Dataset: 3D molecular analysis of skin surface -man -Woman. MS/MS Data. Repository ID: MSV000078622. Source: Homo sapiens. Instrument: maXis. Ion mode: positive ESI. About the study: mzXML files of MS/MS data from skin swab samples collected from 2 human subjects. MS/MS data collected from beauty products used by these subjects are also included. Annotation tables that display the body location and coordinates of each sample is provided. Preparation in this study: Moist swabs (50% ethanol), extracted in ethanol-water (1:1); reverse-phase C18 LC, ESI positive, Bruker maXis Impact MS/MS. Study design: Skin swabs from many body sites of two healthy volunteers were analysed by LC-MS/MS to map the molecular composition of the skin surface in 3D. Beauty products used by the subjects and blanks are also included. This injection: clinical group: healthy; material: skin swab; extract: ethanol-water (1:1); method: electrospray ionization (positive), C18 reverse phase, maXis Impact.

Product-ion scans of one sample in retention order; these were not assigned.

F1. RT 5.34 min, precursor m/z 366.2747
	110.0693:100
	319.0825:70
	212.1409:69
	364.0799:62
	183.1033:58
	362.2820:57
	253.1389:55
	148.0837:54
	169.0347:54
	206.8060:54
	286.2341:54
	321.2157:54
	351.2297:51
	185.1261:50
	124.0719:49
	330.2101:46
	349.2072:46
	201.0448:45

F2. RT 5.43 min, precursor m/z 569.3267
	567.2953:100
	107.0867:74
	137.0914:72
	566.3685:72
	182.8477:71
	149.0907:68
	454.2598:65
	291.1277:64
	335.1840:64
	541.6268:64
	120.0873:63
	227.1235:63
	109.0964:61
	275.2762:61
	105.0700:60
	383.2037:60
	549.2828:58
	249.0486:57

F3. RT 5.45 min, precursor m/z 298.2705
	280.2652:100
	220.2154:36
	260.0711:36
	235.1731:32
	163.0724:30
	281.2639:29
	237.1950:27
	280.3226:27
	149.1325:27
	135.0509:26
	280.2993:24
	281.1864:24
	203.1394:22
	284.9805:22
	121.0602:22
	258.2608:22
	257.2446:21
	282.2755:21

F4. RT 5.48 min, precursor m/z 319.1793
	276.1559:100
	239.0654:89
	317.1607:81
	299.2017:79
	253.1556:72
	275.2174:70
	317.1960:70
	287.1923:63
	283.1689:61
	278.8681:60
	197.1307:58
	220.0972:56
	173.0020:54
	178.0463:54
	309.2342:54
	257.0722:33
	291.2473:28

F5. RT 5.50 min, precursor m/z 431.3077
	254.2501:100
	255.2534:56
	429.2508:39
	298.2704:26
	310.2076:25
	351.7081:25
	174.1030:24
	308.1462:23
	297.1632:20
	299.1222:19
	303.9990:19
	305.1071:19
	312.2635:19
	303.9609:19
	237.7436:18
	393.1211:18
	95.0779:18
	300.8941:18

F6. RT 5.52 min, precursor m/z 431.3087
	254.2487:100
	255.2480:59
	256.2555:51
	332.1630:40
	264.1242:38
	429.2546:36
	365.1371:33
	261.1084:32
	240.1526:31
	314.1320:31
	428.6940:29
	352.0067:28
	395.2509:27
	396.2131:27
	88.9276:26
	411.2738:26
	104.1032:25
	230.1603:25

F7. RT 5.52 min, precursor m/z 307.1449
	307.1436:100
	305.1717:51
	231.1125:39
	221.1080:33
	244.1697:29
	291.1946:28
	237.0903:27
	120.8783:27
	258.3051:25
	121.0359:24
	235.2001:24
	168.8668:23
	181.1562:23
	289.2496:23
	217.0659:22
	245.0819:22
	171.1037:20
	254.2267:20

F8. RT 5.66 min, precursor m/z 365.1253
	217.1622:100
	230.0874:96
	332.2240:91
	363.1781:91
	351.1737:89
	363.3324:87
	318.6772:85
	277.9074:83
	307.1506:81
	345.3127:79
	362.3198:79
	251.1408:77
	295.2067:77
	324.6923:74
	239.2277:72
	109.1067:70
	253.1325:70
	266.1071:68

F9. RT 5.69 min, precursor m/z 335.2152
	335.2183:100
	287.1547:38
	126.1269:36
	274.1349:33
	319.0617:33
	182.9124:29
	289.1853:26
	331.0358:26
	171.1375:25
	219.9551:25
	238.0229:25
	149.0933:25
	222.1864:25
	229.0354:25
	293.2109:24
	119.0819:23
	259.1759:23
	130.8852:21

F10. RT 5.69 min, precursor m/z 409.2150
	407.2383:100
	123.1162:44
	295.2380:41
	390.1707:38
	241.1561:37
	243.1259:37
	301.1461:37
	407.6812:37
	351.2303:35
	361.2000:35
	288.1775:34
	271.1246:33
	388.6664:33
	400.7105:33
	211.1452:32
	295.1935:32
	350.1569:32
	363.7047:32

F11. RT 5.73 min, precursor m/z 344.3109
	308.2933:100
	309.2978:47
	278.2847:36
	326.3040:30
	291.2616:26
	105.0338:24
	193.9686:20
	279.3115:20
	163.0748:20
	225.2139:19
	280.0523:18
	217.1980:17
	338.1901:17
	179.9874:16
	327.3085:16
	137.0985:15
	244.0827:15
	123.0478:15

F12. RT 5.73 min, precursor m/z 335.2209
	335.2178:100
	223.1161:32
	219.1029:26
	167.0098:24
	237.1118:23
	331.9564:23
	333.1932:23
	273.0881:22
	225.1125:21
	172.0945:19
	257.1676:19
	184.1339:17
	243.1973:17
	119.0819:15
	223.8898:15
	273.1901:15
	275.1246:15
	314.1109:15

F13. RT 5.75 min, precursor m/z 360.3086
	360.3087:100
	132.0992:16
	127.1041:12
	135.1110:12
	297.1121:12
	320.0797:11
	119.0929:11
	201.1523:11
	231.0583:11
	202.0655:11
	310.1623:11
	227.1029:11
	220.1561:10
	255.2276:10
	197.0775:10
	226.9500:10
	342.3097:9
	315.2022:9

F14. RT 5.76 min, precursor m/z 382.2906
	382.2944:100
	224.9723:32
	79.9738:31
	289.0706:29
	289.1789:29
	104.9601:28
	290.2054:28
	295.1221:28
	380.1637:28
	363.2118:27
	161.0427:26
	265.1769:26
	124.8984:26
	114.9633:25
	344.1313:25
	135.1156:24
	343.1940:24
	267.1707:23

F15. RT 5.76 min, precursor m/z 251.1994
	249.1414:100
	116.1057:35
	231.2156:35
	249.1781:30
	161.0250:30
	88.0758:29
	193.9300:29
	249.1173:28
	184.9506:26
	219.2298:23
	219.8875:15
	219.9377:13

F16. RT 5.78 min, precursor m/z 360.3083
	360.3100:100
	132.1019:54
	255.2269:35
	237.2408:20
	163.0774:20
	177.1021:18
	201.1499:18
	281.1495:18
	153.0960:18
	298.2247:18
	344.3381:18
	99.9520:16
	162.8893:15
	180.9208:14
	255.2691:14
	243.1293:13
	355.0909:13
	339.1941:12

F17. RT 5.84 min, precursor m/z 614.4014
	282.2787:100
	300.2870:100
	301.1737:32
	149.0592:29
	127.0742:25
	283.2826:23
	250.2374:22
	460.2697:19
	580.3950:19
	135.0807:17
	110.0946:17
	267.1475:17
	456.0817:17
	250.0769:16
	334.0956:16
	211.0786:16
	284.0869:16
	301.2915:16

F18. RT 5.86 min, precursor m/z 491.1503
	334.0959:100
	107.0873:25
	335.1334:23
	180.0141:21
	335.0933:19
	387.4511:19
	389.1101:19
	401.2687:19
	161.9937:18
	426.3032:18
	258.1324:17
	202.0738:17
	208.9386:17
	185.1319:16
	335.6692:16
	359.1527:16
	457.3794:16
	454.3452:16

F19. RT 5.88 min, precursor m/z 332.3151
	149.0584:100
	332.3180:90
	314.3061:69
	105.0347:54
	296.2952:47
	284.3115:42
	177.0884:36
	316.1846:35
	330.1726:31
	330.2104:31
	150.0644:29
	210.8675:29
	273.1766:29
	310.0144:29
	270.2791:29
	317.6587:29
	316.3127:27
	235.1389:26

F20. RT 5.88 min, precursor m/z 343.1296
	343.1314:100
	300.1672:55
	105.0292:43
	163.0724:41
	323.1110:37
	246.0079:34
	136.9190:31
	277.1683:28
	265.7892:27
	341.2687:27
	252.8890:26
	318.1802:25
	341.1719:22
	223.9312:21
	192.1818:21
	341.1389:21
	341.2235:21
	253.1993:17

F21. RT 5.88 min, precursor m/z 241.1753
	241.1762:100
	110.0360:47
	225.1540:45
	163.0694:44
	105.0324:38
	193.1214:33
	94.0501:32
	170.8693:26
	135.1153:25
	174.8416:24
	179.2270:17
	163.0185:6

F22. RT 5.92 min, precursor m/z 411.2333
	411.2371:100
	372.1990:13
	343.1284:11
	123.0918:11
	74.8900:10
	337.1838:10
	391.2011:9
	371.1783:9
	269.0865:9
	313.1976:8
	409.2040:8
	183.0657:8
	251.1859:8
	325.1411:8
	282.2747:8
	204.8786:7
	306.0809:7
	373.2942:7

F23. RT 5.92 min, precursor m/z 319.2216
	319.2230:100
	305.3257:23
	316.3404:22
	299.1700:19
	212.1382:17
	317.2129:17
	317.3309:14
	301.2184:13
	206.8376:13
	281.2323:12
	218.1521:12
	139.1451:11
	218.8788:8

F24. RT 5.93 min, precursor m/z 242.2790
	240.2674:100
	153.1375:88
	128.9476:82
	110.1008:80
	95.0448:79
	197.1833:73
	97.0991:71
	125.0939:71
	181.0783:68
	172.9727:66
	203.9680:64
	195.1733:61
	180.1020:59

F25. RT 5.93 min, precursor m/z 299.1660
	284.2930:100
	282.2847:25
	299.1659:25
	282.8936:18
	95.0836:17
	266.2867:16
	254.2839:16
	110.1028:15
	239.2379:15
	137.1286:14
	207.8407:14
	252.2690:14
	297.1792:14
	144.8369:13
	142.8675:13
	209.1340:13
	224.8256:13
	261.2111:13

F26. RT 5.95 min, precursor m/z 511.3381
	511.3376:100
	509.3286:43
	227.2073:25
	133.1053:22
	245.1189:22
	420.2012:21
	223.0889:21
	352.9814:21
	354.2502:20
	469.2282:20
	466.0474:19
	497.7776:19
	343.3074:19
	376.9137:19
	474.3771:19
	491.3241:19
	125.0939:18
	176.9400:18

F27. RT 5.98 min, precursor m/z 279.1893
	279.1897:100
	277.1051:58
	251.8802:48
	243.2341:42
	155.1514:37
	241.0568:37
	195.0676:36
	145.0956:34
	245.2267:34
	259.1627:34
	277.2045:34
	200.0274:32
	238.8616:31
	277.1738:31
	226.1135:29
	187.1028:28
	261.1788:28
	139.1075:27

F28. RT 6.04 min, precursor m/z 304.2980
	304.2984:100
	300.3041:43
	285.0070:28
	285.2209:28
	193.0744:27
	230.1121:27
	107.0049:26
	246.1644:26
	245.1412:21
	284.0737:20
	280.9257:19
	284.2951:19
	283.8792:14
	284.7148:9

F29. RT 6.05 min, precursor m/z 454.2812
	255.2261:100
	454.2858:42
	172.1520:34
	388.1842:29
	145.1031:28
	227.0428:27
	159.0760:26
	164.1261:25
	148.1228:24
	296.1589:24
	290.1645:24
	381.8379:23
	244.0890:23
	253.2187:23
	139.1078:22
	339.2085:22
	431.9147:21
	277.0958:20

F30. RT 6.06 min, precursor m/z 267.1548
	267.1557:100
	193.1569:18
	95.0991:17
	239.8994:17
	240.1738:17
	225.1837:16
	128.0631:16
	135.0505:16
	233.1925:15
	165.0859:14
	91.0516:14
	265.1956:12
	265.1178:12
	199.8023:11
	246.1264:11
	249.1772:7

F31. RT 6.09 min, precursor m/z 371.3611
	282.2791:100
	371.3578:60
	369.2671:54
	182.0198:38
	279.2334:38
	132.0925:36
	253.1932:36
	270.1456:36
	279.7225:36
	339.1276:35
	187.0704:30
	333.1831:30
	255.2257:29
	280.2421:29
	361.8319:29
	209.1140:28
	195.1262:27
	316.1495:27

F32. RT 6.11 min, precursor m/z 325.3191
	325.3229:100
	163.9785:13
	109.0864:13
	141.0845:13
	268.1543:12
	281.2911:12
	211.1775:12
	153.1503:11
	112.8392:11
	98.0805:11
	141.1720:10
	199.1620:10
	225.1935:10
	268.2586:10
	307.2355:10
	269.1069:10
	244.1360:9
	93.0685:9

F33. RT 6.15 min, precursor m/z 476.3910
	476.3948:100
	283.2617:53
	428.1635:26
	125.0959:25
	151.1511:24
	380.8184:22
	405.3766:21
	451.1971:21
	213.0374:20
	190.9748:19
	446.1823:19
	200.1313:19
	474.3073:19
	351.1243:18
	114.0980:18
	204.0757:18
	423.1803:18
	133.1029:17

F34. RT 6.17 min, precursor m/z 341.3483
	341.3496:100
	105.0346:49
	163.0769:27
	284.0663:26
	292.0996:25
	167.1072:23
	316.3437:23
	339.2486:23
	267.1667:22
	244.0823:17
	325.2486:17
	296.2975:17
	323.3095:17
	282.2778:14
	149.1246:13
	277.8345:10
	210.0329:8
	166.9966:7

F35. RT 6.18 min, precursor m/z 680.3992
	680.3932:100
	337.1006:35
	678.4114:30
	371.1575:27
	516.2638:24
	677.9047:22
	387.2819:22
	642.6377:22
	365.1460:20
	669.3589:20
	338.1050:19
	240.8436:19
	663.5220:19
	582.7859:18
	184.0741:18
	586.7568:18
	646.8020:18
	282.3179:17

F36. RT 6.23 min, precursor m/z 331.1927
	313.1835:100
	145.1052:41
	253.2102:37
	238.8861:32
	123.0807:31
	254.2167:29
	331.1902:29
	313.2289:27
	240.7848:27
	314.1902:25
	267.2642:24
	221.0808:20
	315.1870:20
	329.2089:20
	226.1015:19
	309.1386:18
	260.2050:15
	291.1478:15

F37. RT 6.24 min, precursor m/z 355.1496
	355.1510:100
	313.1819:48
	331.1978:38
	314.2379:14
	314.1857:14
	133.0987:13
	165.0836:13
	215.0619:13
	227.0097:12
	165.1527:12
	353.3935:12
	300.7802:11
	221.1523:11
	256.1758:11
	194.9956:11
	295.2688:10
	297.8876:10
	353.1952:10

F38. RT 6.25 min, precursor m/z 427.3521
	308.2957:100
	427.3567:80
	309.2930:44
	410.1708:29
	308.2567:26
	357.1473:25
	351.1297:20
	364.6999:20
	223.0952:19
	98.0606:18
	120.0656:18
	425.2213:18
	93.0741:18
	238.2103:18
	393.1644:18
	207.0555:17
	365.2018:17
	369.1491:17

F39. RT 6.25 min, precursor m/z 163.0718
	105.0316:100
	135.0842:31
	161.0981:30
	125.9883:29
	76.8839:28
	105.1007:9
	106.9802:5

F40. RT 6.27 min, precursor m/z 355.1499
	355.1509:100
	313.1824:42
	331.1931:33
	314.1897:13
	261.7325:11
	332.2008:11
	244.2722:11
	326.9273:11
	269.2546:11
	353.3573:10
	315.1881:10
	324.0439:9
	179.9632:9
	305.2458:9
	123.1117:8
	208.9844:8
	229.0894:8
	331.2877:8

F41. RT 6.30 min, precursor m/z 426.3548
	426.3506:100
	307.2632:24
	366.2718:21
	308.2887:20
	331.7309:19
	292.0757:18
	223.1275:17
	109.0984:16
	293.2334:15
	352.7682:15
	322.2939:14
	299.1284:13
	257.0011:13
	323.3056:13
	151.0754:13
	224.8015:13
	293.1925:13
	93.0681:12

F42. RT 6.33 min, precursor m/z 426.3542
	426.3495:100
	196.1364:18
	350.7971:18
	389.2938:17
	159.1208:17
	309.2996:17
	357.1420:16
	201.1436:16
	424.2294:15
	347.2461:15
	396.2282:15
	105.0311:15
	270.2433:15
	420.7398:15
	367.1435:14
	371.2163:14
	322.3127:14
	407.3469:14

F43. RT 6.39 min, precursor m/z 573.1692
	573.1743:100
	199.0606:10
	121.1017:9
	567.8117:9
	430.9969:8
	119.0884:8
	240.2237:8
	458.2951:8
	339.1022:8
	129.0631:7
	570.3875:7
	369.1837:7
	570.8416:7
	149.0545:7
	255.2370:7
	421.3535:7
	357.9054:7
	203.0370:6

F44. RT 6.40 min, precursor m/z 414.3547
	414.3579:100
	295.2643:44
	371.1567:42
	105.0151:31
	290.2119:27
	210.1199:25
	130.9946:23
	110.1009:22
	237.2314:22
	357.1377:21
	281.2533:21
	395.2789:21
	400.2368:21
	149.1007:20
	295.2006:20
	372.1842:19
	373.1794:19
	296.2445:19

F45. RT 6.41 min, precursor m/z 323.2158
	321.2446:100
	293.1728:93
	237.1457:84
	285.2726:76
	309.2759:72
	265.2092:71
	121.1017:69
	279.2270:66
	242.0658:59
	321.1844:55
	307.3154:53
	259.2178:52
	137.1266:45
	280.9525:19

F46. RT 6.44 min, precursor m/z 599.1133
	599.1118:100
	311.2221:47
	399.1823:46
	533.3494:38
	139.0397:37
	365.2172:37
	109.1028:36
	261.1093:36
	240.1435:35
	318.2127:34
	433.8444:34
	361.0981:34
	280.1456:32
	279.1970:31
	597.5587:31
	582.4702:31
	285.2087:30
	536.2768:30

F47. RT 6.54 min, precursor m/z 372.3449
	372.3447:100
	283.2584:19
	311.0526:9
	143.8159:9
	355.2814:9
	312.0538:9
	106.0352:8
	341.0397:8
	235.2182:8
	184.1796:7
	284.2947:7
	163.0750:7
	370.3237:7
	289.2663:7
	329.1912:7
	314.6611:7
	284.2600:6
	327.6942:6

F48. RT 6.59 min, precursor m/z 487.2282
	487.2310:100
	406.1755:15
	365.1438:13
	442.1909:10
	240.9864:8
	254.1372:8
	424.3152:8
	222.9757:7
	485.3000:7
	191.1151:7
	202.1242:7
	308.2991:7
	242.9807:7
	383.1429:7
	424.1745:6
	401.1587:6
	460.1746:6
	136.9164:6

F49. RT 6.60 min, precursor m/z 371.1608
	371.1637:100
	369.1767:17
	369.2539:17
	299.2908:11
	346.2152:11
	109.1007:10
	328.2035:10
	359.9415:9
	369.3060:9
	183.1117:9
	319.2893:9
	271.1313:9
	327.2087:9
	243.1631:9
	278.2133:8
	318.2872:8
	327.1783:8
	369.0995:8

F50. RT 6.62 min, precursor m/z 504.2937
	504.2988:100
	283.2578:30
	179.0726:18
	210.0765:14
	416.3713:14
	102.0896:13
	484.1687:13
	285.2690:13
	343.2489:13
	446.2989:13
	169.0764:13
	285.0506:12
	501.3261:12
	139.0373:12
	328.2965:11
	109.8796:11
	429.2505:11
	387.9095:11

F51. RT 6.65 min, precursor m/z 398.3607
	398.3612:100
	309.2784:40
	223.2165:21
	112.9867:18
	319.2849:18
	301.1350:17
	343.8383:16
	281.2118:15
	310.3116:15
	396.3381:14
	227.1320:14
	201.1864:13
	302.1894:11
	339.3651:11
	365.2769:11
	223.1660:11
	378.1624:11
	396.2041:10

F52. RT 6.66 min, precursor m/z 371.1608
	371.1618:100
	328.1926:20
	245.1498:14
	329.2087:12
	204.2605:11
	277.7082:11
	301.1316:9
	356.3734:9
	119.0924:9
	347.2050:9
	110.9753:8
	302.1894:8
	351.1474:8
	356.3320:8
	369.1637:8
	112.9930:8
	211.0984:8
	320.2993:8

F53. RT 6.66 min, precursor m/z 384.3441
	384.3447:100
	283.2597:44
	118.0889:25
	284.2602:23
	367.2958:22
	382.1790:22
	327.1031:22
	257.1509:20
	324.3264:20
	382.1226:20
	108.0799:18
	380.9427:17
	382.3289:17
	136.1118:17
	129.9620:16
	282.2742:16
	369.2017:16
	313.1301:16

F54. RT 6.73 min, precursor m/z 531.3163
	451.3560:100
	142.9353:29
	452.2299:25
	127.1458:22
	301.2922:22
	528.7571:20
	257.2566:19
	133.0819:19
	177.1129:19
	471.7539:19
	452.3760:19
	239.1478:17
	235.1418:17
	363.3171:17
	529.3501:17
	278.1830:17
	441.1791:17
	471.3778:17

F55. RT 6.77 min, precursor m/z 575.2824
	575.2805:100
	495.3884:44
	133.0837:34
	301.2771:31
	365.1480:29
	496.3867:29
	369.9866:29
	130.9807:22
	283.2183:22
	221.1345:21
	239.0845:20
	213.2256:19
	459.2619:18
	371.2740:17
	471.3243:17
	367.2085:17
	560.3983:17
	195.0565:17

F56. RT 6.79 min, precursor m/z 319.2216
	319.2228:100
	279.2166:8
	291.8991:8
	245.2468:7
	228.8545:7
	191.0082:7
	173.9768:6
	109.0964:6
	275.1969:6
	174.9205:5

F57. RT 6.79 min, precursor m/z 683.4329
	683.4333:100
	255.2271:16
	605.4223:14
	365.1214:14
	597.3245:13
	499.3511:12
	303.1421:11
	681.4084:11
	680.3481:10
	215.1843:10
	231.0881:10
	331.1747:10
	184.1112:10
	210.0792:10
	111.9442:10
	157.1012:9
	253.1962:9
	583.4641:9

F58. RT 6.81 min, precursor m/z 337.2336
	337.2353:100
	316.2202:8
	254.2203:6
	238.1395:6
	318.0279:6
	290.2286:6
	321.7193:5
	93.0932:5
	307.1511:5
	332.7399:5
	335.2607:5
	335.2061:5
	191.0853:5
	265.1765:5
	299.0566:4
	205.1951:3
	264.0853:3
	213.1978:3

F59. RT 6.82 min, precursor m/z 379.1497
	379.1519:100
	377.2487:19
	362.1745:14
	377.3029:14
	358.2101:13
	260.2921:12
	367.8499:12
	130.9899:12
	332.1919:10
	271.1639:10
	170.1936:9
	339.2339:9
	185.0153:9
	315.2194:8
	328.2171:8
	235.0444:8
	263.2128:8
	162.0848:8

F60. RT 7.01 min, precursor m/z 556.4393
	539.4136:100
	556.4407:66
	540.4173:21
	133.0851:18
	221.1391:14
	197.1898:13
	265.1677:12
	371.2222:11
	177.1111:9
	301.2715:9
	499.3434:9
	257.2477:8
	222.1358:8
	519.3406:7
	309.1888:7
	180.1314:6
	496.3827:6
	213.2272:6

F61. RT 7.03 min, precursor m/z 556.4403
	556.4364:100
	539.4156:79
	371.2187:64
	540.4288:44
	197.1935:36
	283.1800:26
	142.9391:23
	213.2192:22
	78.9412:22
	353.1692:21
	327.3009:21
	469.8459:21
	495.3260:21
	152.1148:20
	325.2026:20
	185.8476:19
	195.1180:19
	133.0896:18

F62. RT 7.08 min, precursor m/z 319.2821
	151.0954:100
	317.2101:79
	133.0796:64
	164.0701:40
	204.9731:37
	213.2243:34
	250.1465:32
	221.1466:31
	265.0829:31
	109.1029:31
	298.1559:31
	127.1505:30
	319.2788:30
	258.2702:27
	107.0688:26
	193.0302:25
	173.1276:21
	152.1027:19

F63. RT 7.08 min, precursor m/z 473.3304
	161.0023:100
	228.9242:80
	312.3007:77
	455.0671:75
	311.2253:74
	354.1688:74
	178.0409:72
	435.1641:72
	121.0996:69
	135.0485:69
	164.9764:67
	308.1255:66
	349.9265:66
	231.0855:64
	311.6995:64
	378.8416:64
	410.7820:64
	340.8677:62

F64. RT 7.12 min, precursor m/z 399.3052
	399.3062:100
	311.2935:27
	312.2889:8
	95.0855:6
	343.2448:6
	203.1047:5
	391.7089:5
	267.1537:5
	397.3782:5
	238.9877:4
	247.2425:4
	339.2445:4
	313.2996:4
	382.2729:4
	397.2473:4
	294.8342:4
	281.2455:4
	396.9339:4

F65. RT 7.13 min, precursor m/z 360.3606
	360.3616:100
	358.3773:16
	83.9046:15
	221.0395:15
	137.0447:13
	219.8515:13
	267.7852:11
	121.1540:11
	199.1613:10
	163.0820:10
	281.2288:10
	308.0514:9
	343.3333:9
	213.0726:9
	283.2585:8
	315.1943:8
	225.0374:7
	311.2596:7

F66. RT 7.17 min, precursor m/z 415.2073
	415.2090:100
	413.2883:22
	413.3783:17
	312.2999:13
	245.1477:13
	311.2900:13
	384.3900:13
	413.2622:13
	413.3421:12
	208.1771:11
	191.1847:11
	412.3861:11
	367.2134:11
	99.0764:10
	145.0937:10
	227.1300:9
	263.1002:9
	331.9930:9

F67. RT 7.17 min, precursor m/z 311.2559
	311.2543:100
	167.1515:42
	273.2496:41
	203.1138:39
	309.1892:38
	129.9716:36
	190.0800:34
	303.1706:34
	292.1617:30
	153.0837:29
	293.2139:27
	238.1154:26
	309.2726:26
	207.0959:26
	181.1537:24
	289.7953:23
	309.1374:21
	243.2907:15

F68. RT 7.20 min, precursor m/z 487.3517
	417.3392:100
	133.0989:98
	340.1920:94
	485.3235:87
	109.1050:83
	451.3004:81
	461.8475:81
	223.0242:77
	313.2371:75
	470.3470:75
	310.8884:74
	313.2758:74
	337.1043:74
	271.1710:70
	273.1312:70
	484.3359:70
	149.1276:68
	352.2687:66

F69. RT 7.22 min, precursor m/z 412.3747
	412.3767:100
	311.2944:35
	395.3668:18
	111.1204:15
	99.0824:13
	312.2922:12
	394.1522:12
	245.1507:11
	396.3562:11
	129.0587:11
	173.1412:11
	350.0642:11
	163.1460:10
	235.2523:10
	274.2342:10
	269.8516:10
	177.1656:10
	298.2384:10

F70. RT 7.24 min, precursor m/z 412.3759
	412.3752:100
	311.2892:59
	326.7906:45
	312.2908:44
	409.7715:41
	109.1027:40
	396.3515:36
	167.1743:35
	240.2449:35
	273.2490:35
	306.8615:35
	151.1465:33
	160.1873:32
	229.0443:31
	264.1338:30
	380.2561:30
	301.1459:29
	99.9299:28

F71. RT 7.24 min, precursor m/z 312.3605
	312.3624:100
	85.9110:20
	123.1139:19
	143.0103:14
	267.1604:13
	295.9735:11
	149.1369:11
	297.2659:10
	233.1349:10
	273.1799:9
	99.0921:9
	293.2099:9
	239.1695:4
	259.2430:3

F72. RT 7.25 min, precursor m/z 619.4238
	535.3202:100
	311.2563:97
	253.1772:75
	131.0878:74
	223.2080:71
	109.1006:64
	312.2649:64
	485.1104:62
	549.3295:62
	230.9005:59
	465.4078:59
	147.1143:58
	339.2447:58
	241.2146:57
	107.0810:55
	227.1805:54
	308.3102:54
	435.3252:54

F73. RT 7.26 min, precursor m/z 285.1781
	285.1790:100
	153.1230:19
	165.1630:19
	249.2469:18
	136.9611:17
	115.0571:16
	204.7593:15
	224.2063:15
	217.1892:12

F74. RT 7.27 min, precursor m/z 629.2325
	629.2369:100
	366.1345:23
	365.1297:23
	281.0759:17
	173.1458:16
	261.1376:15
	339.3185:13
	627.3778:13
	256.2270:13
	443.3565:13
	325.2385:12
	170.1029:12
	285.1818:12
	482.2396:12
	104.0404:11
	199.8927:11
	465.3269:11
	503.3852:11
